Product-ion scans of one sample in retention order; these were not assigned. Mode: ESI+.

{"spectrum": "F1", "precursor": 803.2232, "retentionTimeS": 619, "mz_values": [87.0427,99.0810,273.1841,331.2146,380.2350,496.3291,583.8947,670.9542,799.6138,800.5417,800.8858,801.2249,801.5638,803.2212], "intensity_values": [5,4,4,3,3,4,5,4,6,7,10,12,26,100]}

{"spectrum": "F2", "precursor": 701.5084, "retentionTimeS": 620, "mz_values": [307.2687,327.2334,365.1347,389.2271,417.2604,419.2559,420.2593,630.5634,698.4480,698.9474,699.4645,699.5625,699.9816,701.5083], "intensity_values": [4,5,5,6,6,30,13,5,21,15,15,7,8,100]}

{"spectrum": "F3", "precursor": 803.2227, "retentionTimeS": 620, "mz_values": [87.0422,175.1282,233.1723,409.2717,563.3794,679.4600,799.5546,799.6134,800.2543,800.5531,800.8848,801.2364,801.5700,803.2197], "intensity_values": [4,5,5,4,4,5,5,6,4,11,7,13,13,100]}

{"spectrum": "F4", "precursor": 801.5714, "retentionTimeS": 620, "mz_values": [87.0435,117.0904,325.2210,438.2852,467.3080,612.9184,679.4612,737.5086,797.5658,797.6099,799.5466,799.5945,799.9091,801.5637], "intensity_values": [24,45,24,23,27,24,24,20,24,26,36,21,20,100]}

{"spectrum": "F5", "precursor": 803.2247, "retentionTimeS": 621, "mz_values": [99.0802,115.0763,175.1320,186.1211,302.2071,525.3497,621.4148,795.5533,796.5745,799.6228,800.8873,801.2363,801.5668,803.2200], "intensity_values": [4,4,5,4,6,4,4,7,5,6,4,14,28,100]}

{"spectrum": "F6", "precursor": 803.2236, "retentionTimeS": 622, "mz_values": [87.0447,117.0913,233.1791,389.2480,496.8394,679.4644,737.5103,795.5536,799.6176,800.5703,800.8947,801.2392,801.5715,803.2237], "intensity_values": [3,5,4,3,5,3,4,4,3,3,3,10,13,100]}

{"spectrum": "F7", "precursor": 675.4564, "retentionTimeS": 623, "mz_values": [305.8833,327.2301,337.1093,361.2364,365.1366,366.1409,607.4707,608.4689,631.4024,672.4580,672.5324,673.4843,673.5376,675.4500], "intensity_values": [13,38,54,46,100,18,88,41,14,18,24,22,77,54]}

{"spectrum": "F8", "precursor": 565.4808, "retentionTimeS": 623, "mz_values": [83.0847,97.0990,247.2438,263.2365,264.2405,281.2481,282.2803,310.2767,310.3116,516.3178,562.3624,563.3261,563.3806,565.4833], "intensity_values": [2,3,4,8,4,6,6,3,4,3,4,10,9,100]}

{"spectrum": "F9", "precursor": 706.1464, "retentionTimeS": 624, "mz_values": [81.0320,99.0850,291.2306,365.1355,366.1461,419.2555,420.2617,603.4184,702.4977,703.5277,703.8163,704.1512,704.4913,706.1484], "intensity_values": [6,8,7,65,16,25,14,6,8,18,12,17,27,100]}

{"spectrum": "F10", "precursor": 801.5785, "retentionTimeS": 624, "mz_values": [99.0828,175.1342,389.2688,409.2764,447.2966,496.3310,525.3524,583.3933,679.4677,737.5045,795.5443,797.6144,799.6171,801.5712], "intensity_values": [16,19,13,19,22,22,15,15,19,24,15,13,19,100]}

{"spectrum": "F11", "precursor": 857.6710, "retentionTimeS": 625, "mz_values": [101.0710,283.2630,284.2614,525.8648,694.5403,803.2258,803.5550,804.2198,853.6125,853.6896,854.6304,855.6065,855.6505,857.6688], "intensity_values": [5,7,5,5,7,11,5,5,7,7,8,10,7,100]}

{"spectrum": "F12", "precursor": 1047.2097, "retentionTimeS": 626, "mz_values": [87.0429,158.9176,175.1353,233.1752,707.4739,940.6304,1023.7091,1024.7140,1025.1794,1044.2401,1044.6454,1044.7316,1045.2394,1047.2058], "intensity_values": [5,2,2,2,2,3,7,2,3,14,3,23,20,100]}

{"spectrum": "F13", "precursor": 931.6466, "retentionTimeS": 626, "mz_values": [99.0789,197.0816,831.5398,913.6456,914.1315,915.6405,916.6599,927.6436,927.7130,928.1272,928.7126,929.6690,929.7314,931.6459], "intensity_values": [9,22,18,13,10,19,10,10,72,12,58,14,25,100]}

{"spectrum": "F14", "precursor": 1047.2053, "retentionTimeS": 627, "mz_values": [81.0307,87.0432,88.0445,203.1276,313.1963,960.1532,1023.6953,1024.2006,1024.7096,1025.1892,1044.2223,1044.7302,1045.2266,1047.2065], "intensity_values": [2,8,2,5,3,3,2,8,5,3,17,18,9,100]}

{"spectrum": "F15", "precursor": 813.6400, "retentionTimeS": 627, "mz_values": [127.1100,145.0980,293.2007,309.2704,388.2456,401.2147,723.1557,793.0251,809.6273,810.5330,810.6077,811.6133,812.0645,813.6418], "intensity_values": [2,3,2,4,2,2,2,3,3,3,5,9,6,100]}

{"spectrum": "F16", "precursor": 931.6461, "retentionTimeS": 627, "mz_values": [272.1947,477.2569,613.3845,681.4568,845.5679,899.6244,913.6279,914.6354,916.6650,927.7100,928.7089,929.6690,929.7162,931.6387], "intensity_values": [10,13,11,13,11,10,12,13,12,66,70,19,21,100]}

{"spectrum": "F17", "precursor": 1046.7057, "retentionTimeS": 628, "mz_values": [81.0315,87.0431,203.1278,313.2001,355.2452,535.3146,585.5096,1004.7951,1023.6915,1024.2037,1024.7008,1044.2208,1044.7301,1046.7054], "intensity_values": [3,4,2,3,3,2,3,3,4,6,5,9,18,100]}

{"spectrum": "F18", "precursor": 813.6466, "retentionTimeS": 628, "mz_values": [101.0731,283.2607,402.7656,701.5051,702.5215,727.4803,809.5323,810.5468,810.6180,810.6539,810.9442,811.6136,812.1022,813.6434], "intensity_values": [5,2,3,5,3,2,2,2,3,4,2,10,2,100]}

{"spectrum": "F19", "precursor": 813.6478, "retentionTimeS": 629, "mz_values": [283.2639,284.2708,417.2389,701.5042,702.5169,705.8130,743.5461,769.4838,791.5472,810.5083,810.6411,811.6385,812.0681,813.6458], "intensity_values": [3,3,3,9,3,2,3,4,2,4,3,5,5,100]}

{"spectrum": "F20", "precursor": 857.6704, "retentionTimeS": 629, "mz_values": [197.0849,283.2668,284.2663,467.3190,479.3191,802.8775,803.2198,803.8860,853.5896,853.6855,854.2664,854.6141,855.5973,857.6696], "intensity_values": [2,2,4,3,3,2,4,3,6,3,4,6,4,100]}

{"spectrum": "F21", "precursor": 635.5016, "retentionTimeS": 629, "mz_values": [101.0719,282.2777,299.1651,351.2325,352.2416,537.5392,538.5396,632.4185,632.4885,632.5515,633.3585,633.4271,633.4877,635.5048], "intensity_values": [100,19,11,64,14,24,14,31,30,12,12,33,28,70]}

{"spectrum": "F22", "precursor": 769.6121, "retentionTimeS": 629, "mz_values": [87.0454,193.1187,482.3493,489.3318,506.5229,559.5439,701.5157,702.4990,765.5048,765.7230,766.5026,766.6124,767.5358,767.5972], "intensity_values": [49,25,23,34,27,29,62,27,33,25,25,34,39,100]}

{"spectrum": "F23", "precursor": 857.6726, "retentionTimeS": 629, "mz_values": [186.1236,283.2625,496.3292,737.4938,803.2253,803.5540,803.8917,853.7186,854.6210,854.6645,854.7211,855.6000,855.6445,857.6705], "intensity_values": [2,3,2,2,3,3,2,4,3,3,3,4,3,100]}

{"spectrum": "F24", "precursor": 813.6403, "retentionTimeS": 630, "mz_values": [283.2671,417.2435,460.2825,701.5080,702.5092,742.5375,769.5012,809.6249,810.6236,810.6717,811.6089,811.6656,812.0543,813.6482], "intensity_values": [4,3,3,12,5,2,5,3,3,3,5,2,3,100]}

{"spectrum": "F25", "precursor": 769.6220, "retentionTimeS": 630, "mz_values": [117.0906,284.2653,418.7885,681.4800,701.5094,702.5221,765.5317,765.6216,766.4976,766.6044,767.5220,767.5595,767.6012,769.6202], "intensity_values": [4,4,3,3,7,7,3,4,6,5,6,7,13,100]}

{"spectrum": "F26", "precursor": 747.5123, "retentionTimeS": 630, "mz_values": [417.2389,418.2318,463.3170,701.3846,701.5090,702.4446,702.5189,703.5260,704.5237,744.5287,744.8450,745.1551,745.5250,745.5781], "intensity_values": [19,2,3,3,100,4,48,9,3,5,11,4,3,7]}

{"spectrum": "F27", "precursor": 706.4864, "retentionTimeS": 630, "mz_values": [81.0317,87.0459,117.0940,175.1326,186.1247,229.1446,233.1742,365.1348,703.5317,703.8217,704.1471,704.4948,704.8282,706.4857], "intensity_values": [7,7,5,6,5,3,4,17,6,15,5,10,9,100]}

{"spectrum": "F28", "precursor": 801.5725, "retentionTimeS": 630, "mz_values": [115.0752,117.0906,175.1330,215.1476,325.2180,505.3347,525.3565,554.3758,679.4701,795.5573,796.5581,797.6244,799.6073,801.5687], "intensity_values": [29,32,30,30,27,34,26,37,30,27,28,30,27,100]}

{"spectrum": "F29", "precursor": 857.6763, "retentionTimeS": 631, "mz_values": [283.2630,284.2729,802.9050,803.2260,803.5579,853.4741,853.5519,853.6050,853.6630,853.7179,854.6008,855.6384,855.7628,857.6732], "intensity_values": [9,4,4,12,6,3,6,4,3,7,5,6,4,100]}

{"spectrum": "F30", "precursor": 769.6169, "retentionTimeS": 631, "mz_values": [283.2621,284.2725,486.3262,701.5111,703.4966,757.5199,765.5945,765.6871,766.5035,766.5629,767.5976,767.6305,768.0203,769.6207], "intensity_values": [4,6,3,7,3,3,3,3,3,4,7,6,3,100]}

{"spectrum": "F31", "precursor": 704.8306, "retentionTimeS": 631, "mz_values": [81.0314,87.0434,117.0915,157.1195,186.1242,200.1184,215.1449,267.1774,365.1390,366.1419,475.2886,701.5203,702.5035,704.8350], "intensity_values": [36,28,40,19,22,46,25,31,100,23,21,66,31,53]}

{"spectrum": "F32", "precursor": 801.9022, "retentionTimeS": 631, "mz_values": [117.0906,233.1759,305.8676,389.2585,447.2986,467.3080,496.3223,525.3576,554.3690,603.3948,679.4590,737.4924,798.5842,801.8993], "intensity_values": [36,32,26,30,40,42,33,42,42,26,28,43,32,100]}

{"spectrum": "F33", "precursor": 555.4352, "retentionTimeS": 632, "mz_values": [78.8995,287.1958,301.2130,313.2144,400.9049,490.2724,551.6591,552.6357,553.2775,553.3414,553.3790,553.4470,553.8511,555.4364], "intensity_values": [8,73,7,11,7,5,6,10,7,9,7,8,26,100]}

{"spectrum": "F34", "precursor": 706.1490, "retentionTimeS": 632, "mz_values": [81.0280,117.0906,175.1347,233.1749,244.1682,267.1835,286.8585,365.1376,366.1420,703.5231,703.8232,704.1471,704.4932,706.1481], "intensity_values": [4,7,4,4,4,3,4,15,3,3,8,10,14,100]}

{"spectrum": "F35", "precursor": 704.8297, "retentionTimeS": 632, "mz_values": [87.0437,99.0779,117.0918,200.1212,244.1675,258.1625,267.1785,316.2083,365.1373,621.4214,701.5443,702.1690,702.5117,704.8303], "intensity_values": [30,17,31,24,22,16,17,15,100,18,29,16,20,69]}

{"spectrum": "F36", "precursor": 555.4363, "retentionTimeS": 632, "mz_values": [87.0425,287.1942,288.2009,301.2106,348.9875,355.0999,422.8778,513.2878,536.5415,552.6346,553.3460,553.4727,553.8416,555.4354], "intensity_values": [16,58,11,13,5,6,6,6,6,6,19,6,10,100]}

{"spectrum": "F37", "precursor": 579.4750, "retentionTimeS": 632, "mz_values": [87.0417,147.1235,235.0825,237.1035,295.2067,296.2066,319.0246,453.2154,510.9953,559.3396,576.4236,576.5319,577.9329,579.4745], "intensity_values": [7,7,7,5,24,9,7,7,7,5,12,6,5,100]}

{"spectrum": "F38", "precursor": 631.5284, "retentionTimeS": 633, "mz_values": [300.2655,321.2414,322.2475,343.2307,560.5187,585.4014,610.5726,628.4958,628.7520,629.0961,629.2701,629.4219,629.5132,631.5294], "intensity_values": [1,17,2,1,1,1,1,1,1,2,1,2,3,100]}

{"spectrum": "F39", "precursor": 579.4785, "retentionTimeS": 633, "mz_values": [87.0447,142.9387,163.1521,225.0804,242.8382,295.2067,296.2072,445.2303,539.3231,576.4088,576.5203,577.4357,577.5337,579.4784], "intensity_values": [4,7,4,5,4,31,9,5,12,9,4,6,5,100]}

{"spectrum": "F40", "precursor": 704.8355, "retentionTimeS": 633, "mz_values": [81.0320,87.0437,117.0925,157.1236,175.1328,229.1525,273.1866,286.8634,365.1375,389.2514,701.4949,701.5167,702.5177,704.8329], "intensity_values": [32,29,33,28,21,18,27,25,100,26,20,19,34,56]}

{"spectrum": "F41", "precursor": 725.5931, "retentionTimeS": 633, "mz_values": [117.0898,302.2046,401.2320,677.8716,685.4343,686.4433,687.4443,706.1475,706.4915,706.8009,706.8657,707.1545,723.5848,725.5896], "intensity_values": [4,4,6,4,30,16,4,6,10,5,5,4,16,100]}

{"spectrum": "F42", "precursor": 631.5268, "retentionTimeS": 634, "mz_values": [195.1467,321.1786,321.2415,322.2410,323.2401,629.0849,629.4309,629.5160,631.5281], "intensity_values": [1,1,16,4,1,2,1,3,100]}

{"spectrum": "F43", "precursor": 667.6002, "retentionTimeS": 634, "mz_values": [311.2978,345.2040,355.2575,359.2215,387.2396,455.3059,602.5465,664.4631,664.5344,665.4564,665.5134,665.5657,665.7811,667.5952], "intensity_values": [43,61,45,41,41,41,48,51,49,49,93,94,44,100]}

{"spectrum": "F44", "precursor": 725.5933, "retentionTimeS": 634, "mz_values": [411.2483,663.4598,685.4279,686.4420,687.4574,706.1525,706.4725,722.5140,722.5839,723.1774,723.4866,723.5634,723.9955,725.5869], "intensity_values": [4,6,24,14,5,8,10,5,6,9,9,9,5,100]}

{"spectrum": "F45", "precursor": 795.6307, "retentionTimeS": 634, "mz_values": [159.1413,175.1311,309.2809,325.2196,409.2767,447.2936,485.2784,505.3357,513.3487,524.3480,737.4991,793.4255,793.4818,795.6306], "intensity_values": [4,6,5,4,5,7,5,5,5,4,7,5,28,100]}

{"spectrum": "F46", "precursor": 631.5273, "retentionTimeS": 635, "mz_values": [101.0730,299.8750,305.1006,321.2408,322.2441,323.2561,324.2571,628.5091,628.7632,629.4000,629.4551,629.5067,631.5280], "intensity_values": [1,1,1,16,5,1,1,1,1,1,4,3,100]}

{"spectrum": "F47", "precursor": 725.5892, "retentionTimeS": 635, "mz_values": [229.1480,401.2358,532.3450,685.4389,686.4410,687.4474,706.1330,706.4971,722.4999,722.5814,722.6522,723.5657,723.8336,725.5918], "intensity_values": [3,4,3,35,20,4,5,7,4,4,3,13,8,100]}

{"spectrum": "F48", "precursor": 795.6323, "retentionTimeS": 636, "mz_values": [101.0712,117.0942,215.1475,325.2139,438.2811,447.2963,467.3134,485.2879,496.3328,525.3646,737.5128,792.8730,793.4955,795.6326], "intensity_values": [4,5,3,4,4,4,4,3,7,4,3,4,20,100]}

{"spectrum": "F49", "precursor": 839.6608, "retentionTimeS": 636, "mz_values": [87.0453,117.0862,143.0819,262.2484,309.2758,310.2859,378.8138,682.6392,835.7111,836.6501,836.7068,837.5913,837.6552,839.6616], "intensity_values": [3,2,2,2,3,3,2,4,4,2,3,2,2,100]}

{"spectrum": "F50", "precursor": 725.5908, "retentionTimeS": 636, "mz_values": [87.0474,101.0702,175.1318,283.2674,401.2238,685.4327,686.4432,706.1547,709.8107,723.1666,723.5570,723.6259,723.8455,725.5952], "intensity_values": [4,4,5,3,3,16,9,5,4,3,6,4,3,100]}

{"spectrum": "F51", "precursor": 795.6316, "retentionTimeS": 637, "mz_values": [115.0740,117.0906,247.8360,267.1754,331.2085,389.2507,409.2735,496.3340,525.3606,791.6837,792.0316,793.4969,793.5826,795.6301], "intensity_values": [3,5,3,3,3,3,4,4,3,5,4,25,4,100]}

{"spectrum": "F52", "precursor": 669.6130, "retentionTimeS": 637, "mz_values": [87.0425,203.1254,287.6833,365.1417,437.2697,450.7557,629.4663,666.5701,666.7738,666.9507,667.1056,667.4484,667.5377,667.7905], "intensity_values": [26,19,15,21,19,17,16,27,23,25,35,85,100,33]}

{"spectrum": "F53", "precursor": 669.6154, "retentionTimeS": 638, "mz_values": [87.0422,311.2920,329.2058,361.2455,365.1385,513.4408,666.4653,666.9995,667.1067,667.4481,667.4899,667.5477,667.7914,669.6161], "intensity_values": [26,27,28,23,19,24,22,21,39,41,37,100,57,37]}

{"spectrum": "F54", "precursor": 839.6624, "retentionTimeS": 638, "mz_values": [87.0428,309.2782,310.2862,475.3003,703.5192,835.5947,835.6477,835.7098,836.5715,837.5463,837.5896,837.6306,837.6786,839.6597], "intensity_values": [3,4,2,2,4,3,3,2,3,3,3,4,3,100]}

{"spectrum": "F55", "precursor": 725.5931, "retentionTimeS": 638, "mz_values": [87.0467,117.0915,229.1449,295.8624,588.5246,685.4456,686.4471,706.1447,721.8509,723.1636,723.5018,723.5497,723.8304,725.5921], "intensity_values": [2,1,2,2,2,7,4,2,2,3,3,4,2,100]}

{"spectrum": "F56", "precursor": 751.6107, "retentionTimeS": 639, "mz_values": [87.0442,287.0793,309.2794,465.3383,466.3385,469.3026,615.4969,748.1787,748.5119,748.5899,748.6459,749.5416,749.5953,751.6063], "intensity_values": [3,3,3,4,4,3,3,3,5,4,3,5,7,100]}

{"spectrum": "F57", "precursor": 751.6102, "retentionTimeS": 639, "mz_values": [310.2787,325.2168,335.2143,471.3091,725.4961,726.5317,748.5108,748.5827,749.0269,749.4794,749.6002,749.8438,750.0252,751.6081], "intensity_values": [2,7,2,4,2,2,3,2,4,4,8,3,3,100]}

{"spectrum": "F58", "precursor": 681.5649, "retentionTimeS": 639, "mz_values": [325.2117,337.1068,338.1062,365.0859,365.1361,366.1396,369.2429,403.2493,551.3350,663.4591,678.4144,679.4810,679.5472,681.5644], "intensity_values": [4,41,6,5,83,22,5,5,5,9,13,8,11,100]}

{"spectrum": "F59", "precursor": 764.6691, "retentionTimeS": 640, "mz_values": [89.0583,101.0710,283.2657,284.2648,367.2083,421.2310,479.3426,706.8173,761.5836,761.6464,762.5070,762.6039,763.0116,764.6635], "intensity_values": [8,96,100,31,7,9,10,6,9,10,8,12,12,44]}

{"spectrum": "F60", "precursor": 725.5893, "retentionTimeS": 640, "mz_values": [87.0436,186.1298,203.1254,229.1370,685.4409,686.4402,706.1483,706.8127,723.1587,723.4904,723.5658,723.8363,724.0099,725.5897], "intensity_values": [5,2,2,2,10,5,2,2,9,11,6,7,2,100]}

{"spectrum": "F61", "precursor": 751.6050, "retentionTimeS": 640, "mz_values": [87.0447,202.0172,310.2826,325.2214,577.2089,684.5041,725.4829,748.5172,748.6525,748.8342,749.4815,749.5886,749.8269,751.6049], "intensity_values": [3,2,3,2,2,3,2,4,2,3,3,10,3,100]}

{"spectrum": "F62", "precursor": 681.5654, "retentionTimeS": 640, "mz_values": [325.2068,337.1045,338.1080,339.1057,365.1358,366.1383,367.1504,551.3419,678.4158,679.2278,679.4117,679.4741,679.5432,681.5635], "intensity_values": [2,38,17,5,60,18,3,2,10,2,6,5,4,100]}

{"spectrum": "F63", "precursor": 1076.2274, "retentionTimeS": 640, "mz_values": [87.0444,161.0198,203.1247,953.1298,1023.7172,1046.6975,1052.7151,1053.2340,1054.7405,1073.2468,1073.4324,1073.7548,1074.2610,1076.2305], "intensity_values": [6,3,4,4,3,3,4,6,3,16,3,22,5,100]}

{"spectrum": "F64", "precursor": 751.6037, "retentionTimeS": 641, "mz_values": [87.0434,309.2818,310.2917,725.1359,725.4863,747.6619,748.5034,748.5966,748.6768,748.8491,749.4714,749.5966,749.6659,751.6068], "intensity_values": [3,2,2,3,3,2,4,2,2,1,3,6,1,100]}

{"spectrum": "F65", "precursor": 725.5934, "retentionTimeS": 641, "mz_values": [87.0432,200.0933,200.1164,283.2578,411.2516,685.4306,686.4411,722.5114,722.6456,723.1638,723.4892,723.5798,723.8287,725.5902], "intensity_values": [7,1,1,2,1,8,3,2,2,9,9,4,5,100]}

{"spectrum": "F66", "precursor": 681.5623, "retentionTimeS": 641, "mz_values": [317.1648,337.1065,338.0985,365.1358,366.1388,371.2576,551.3340,663.4490,678.4136,678.4910,679.3862,679.4599,679.5472,681.5643], "intensity_values": [3,24,3,41,14,2,2,2,8,2,3,4,5,100]}

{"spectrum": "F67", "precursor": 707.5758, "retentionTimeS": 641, "mz_values": [175.1346,200.1167,233.1752,365.1340,366.1410,554.3845,679.4569,704.4804,704.9781,705.4651,705.5673,705.7953,705.9730,707.5778], "intensity_values": [7,8,8,58,16,8,8,11,10,34,7,17,7,100]}

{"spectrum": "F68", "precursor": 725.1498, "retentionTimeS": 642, "mz_values": [87.0445,175.1322,283.2637,284.2712,287.1854,685.4354,686.4405,721.4982,722.5053,722.5712,723.1612,723.4991,723.5616,725.1503], "intensity_values": [13,4,7,4,6,18,7,5,5,4,19,20,7,100]}

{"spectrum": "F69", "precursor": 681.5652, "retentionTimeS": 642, "mz_values": [284.2670,325.9538,337.1055,338.1049,365.1365,366.1409,404.2663,496.2688,525.3607,663.4501,678.4084,679.4156,679.5473,681.5640], "intensity_values": [2,2,22,3,46,14,2,2,2,4,10,5,8,100]}

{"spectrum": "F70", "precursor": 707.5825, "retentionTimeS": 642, "mz_values": [81.0292,365.1363,366.1389,438.2807,641.5073,670.4401,704.4944,704.5393,704.9702,705.4677,705.5443,705.5676,705.8052,707.5779], "intensity_values": [7,47,19,6,6,7,8,7,7,24,6,6,25,100]}

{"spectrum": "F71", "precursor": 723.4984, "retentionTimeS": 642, "mz_values": [81.0306,87.0443,283.2661,437.3023,685.4379,686.4267,720.5175,720.6375,720.7721,721.4977,721.5312,721.6347,721.8426,723.5016], "intensity_values": [19,38,100,14,46,29,17,55,15,26,25,25,14,60]}

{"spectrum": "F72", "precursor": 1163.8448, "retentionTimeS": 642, "mz_values": [209.1584,365.1315,397.2709,398.2724,771.5562,772.5528,789.5613,861.2545,1020.1072,1075.7141,1076.2190,1159.7495,1160.7999,1163.8418], "intensity_values": [4,3,9,4,17,4,8,4,4,5,5,5,7,100]}

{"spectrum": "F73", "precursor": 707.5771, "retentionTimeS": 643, "mz_values": [87.0456,117.0914,365.1346,366.1404,704.1407,704.4720,704.5706,704.8278,704.9734,705.1597,705.4672,705.5640,705.7967,707.5793], "intensity_values": [4,5,36,11,4,5,4,5,7,4,16,8,13,100]}

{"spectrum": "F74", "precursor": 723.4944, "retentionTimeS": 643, "mz_values": [81.0313,87.0424,117.0896,200.1190,229.1422,283.2628,284.2683,685.4416,720.6389,721.5052,721.5844,721.6364,721.8295,723.4914], "intensity_values": [19,24,18,15,26,100,17,54,53,19,18,23,13,61]}

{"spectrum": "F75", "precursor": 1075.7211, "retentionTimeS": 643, "mz_values": [87.0436,200.1204,203.1248,899.9290,1052.7148,1052.7992,1053.2325,1053.7264,1054.7249,1071.7689,1072.7242,1073.2561,1073.7615,1075.7273], "intensity_values": [11,4,3,3,4,4,5,6,3,4,3,13,8,100]}

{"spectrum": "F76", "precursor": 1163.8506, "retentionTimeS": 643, "mz_values": [366.1510,397.2681,400.2030,713.5517,771.4089,771.5566,772.5669,789.5736,1076.2306,1076.7059,1076.7531,1077.2474,1077.7311,1163.8451], "intensity_values": [4,15,5,4,5,12,11,6,11,5,7,8,6,100]}

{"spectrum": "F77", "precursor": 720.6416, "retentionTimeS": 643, "mz_values": [81.0299,87.0427,99.0809,101.0955,203.1233,247.8299,283.2638,284.2685,305.1945,325.2234,399.2348,417.2442,718.6000,720.6321], "intensity_values": [11,36,7,10,12,9,100,10,6,8,7,8,20,43]}

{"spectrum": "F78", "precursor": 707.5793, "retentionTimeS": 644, "mz_values": [101.0936,175.1302,233.1748,365.1360,366.1376,704.4723,704.5393,704.8317,704.9595,705.1644,705.4709,705.5707,705.8044,707.5801], "intensity_values": [3,3,3,27,5,3,5,3,3,5,7,6,8,100]}

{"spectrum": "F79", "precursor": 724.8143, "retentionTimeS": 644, "mz_values": [87.0432,99.0815,229.1449,283.2628,316.2057,437.2994,685.4336,686.4377,721.5074,721.6377,722.5130,722.6412,723.1630,724.8173], "intensity_values": [16,5,6,27,6,6,27,9,9,7,6,6,24,100]}

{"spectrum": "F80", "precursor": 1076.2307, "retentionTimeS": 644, "mz_values": [87.0455,200.1230,204.1298,417.2499,737.6008,974.1481,1052.7056,1053.2191,1053.7389,1054.2316,1073.2533,1073.7489,1074.2510,1076.2307], "intensity_values": [9,6,3,4,3,3,5,5,5,4,12,14,9,100]}

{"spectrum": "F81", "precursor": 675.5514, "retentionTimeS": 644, "mz_values": [283.2655,284.2682,337.1023,365.1391,366.1366,393.2979,394.3024,587.4916,631.4037,672.1083,672.5025,673.4627,673.5092,675.5526], "intensity_values": [79,13,41,99,8,17,13,16,10,10,16,10,20,100]}

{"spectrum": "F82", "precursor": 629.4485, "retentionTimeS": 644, "mz_values": [139.0314,215.0615,233.0746,234.0768,283.2668,311.2745,343.2227,507.6033,551.3860,576.3636,585.3935,626.5518,627.5065,629.4525], "intensity_values": [3,3,26,6,5,3,7,4,3,3,5,9,9,100]}

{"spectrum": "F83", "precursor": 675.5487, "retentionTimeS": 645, "mz_values": [283.2620,284.2686,337.1062,365.0998,365.1351,366.1406,393.2981,573.3550,587.5013,631.4057,672.4419,672.5224,673.5195,675.5496], "intensity_values": [81,18,49,17,100,8,34,10,7,16,8,16,15,80]}

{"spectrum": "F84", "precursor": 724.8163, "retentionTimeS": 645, "mz_values": [81.0304,87.0442,117.0892,175.1318,283.2674,284.2635,685.4338,686.4413,721.5619,721.6306,722.5136,722.5770,723.1631,724.8140], "intensity_values": [7,25,8,8,17,12,29,13,8,13,8,7,29,100]}

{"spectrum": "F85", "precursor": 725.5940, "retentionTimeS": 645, "mz_values": [87.0436,203.1292,233.1733,244.1663,685.3693,685.4311,686.4410,722.5045,722.7390,723.1756,723.4944,723.5527,723.8364,725.5887], "intensity_values": [5,2,1,2,1,6,4,1,1,5,6,2,5,100]}

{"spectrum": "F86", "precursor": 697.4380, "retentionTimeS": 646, "mz_values": [101.0714,147.1154,233.0755,309.2785,417.2563,467.3217,629.4531,630.4460,693.5593,694.4998,694.5612,695.5360,695.5648,697.4361], "intensity_values": [14,10,69,23,10,12,100,25,11,12,22,19,16,59]}

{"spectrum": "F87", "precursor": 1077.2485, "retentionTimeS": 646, "mz_values": [87.0434,270.1780,1052.7170,1053.2112,1053.7249,1054.7452,1072.3152,1073.2511,1073.7388,1074.2673,1074.7811,1075.2620,1075.7213,1077.2424], "intensity_values": [11,3,15,5,9,4,3,10,20,10,18,5,100,55]}

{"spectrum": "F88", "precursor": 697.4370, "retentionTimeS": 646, "mz_values": [117.0894,197.1165,233.0782,309.2746,311.2976,374.2422,383.2278,397.3845,629.4506,630.4557,631.4607,695.5363,695.5813,697.4352], "intensity_values": [19,13,43,27,20,14,11,24,87,38,11,33,32,100]}

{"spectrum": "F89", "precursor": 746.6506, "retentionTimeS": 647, "mz_values": [309.2789,310.2832,397.3824,415.2373,676.5845,725.5021,725.8246,726.5104,743.4988,743.5867,744.1790,744.5250,744.8543,746.6495], "intensity_values": [100,25,15,13,20,12,10,12,16,23,11,21,9,72]}

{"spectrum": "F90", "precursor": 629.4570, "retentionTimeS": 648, "mz_values": [150.1351,233.0792,276.2439,283.2678,286.0091,293.1931,303.1896,305.8738,343.2302,385.2452,585.3992,625.9027,627.4775,629.4563], "intensity_values": [8,41,6,19,6,7,8,6,7,6,8,8,10,100]}

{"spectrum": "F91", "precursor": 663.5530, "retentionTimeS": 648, "mz_values": [87.0376,101.0703,281.1812,322.7256,526.9683,659.5529,660.4758,660.5424,660.5862,661.4425,661.5273,661.7864,661.9584,663.5534], "intensity_values": [3,3,3,2,2,3,2,5,2,7,8,2,4,100]}

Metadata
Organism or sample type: Homo sapiens
Mass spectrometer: maXis
Sample: material: feces
Project: Danone fermentation study
MassIVE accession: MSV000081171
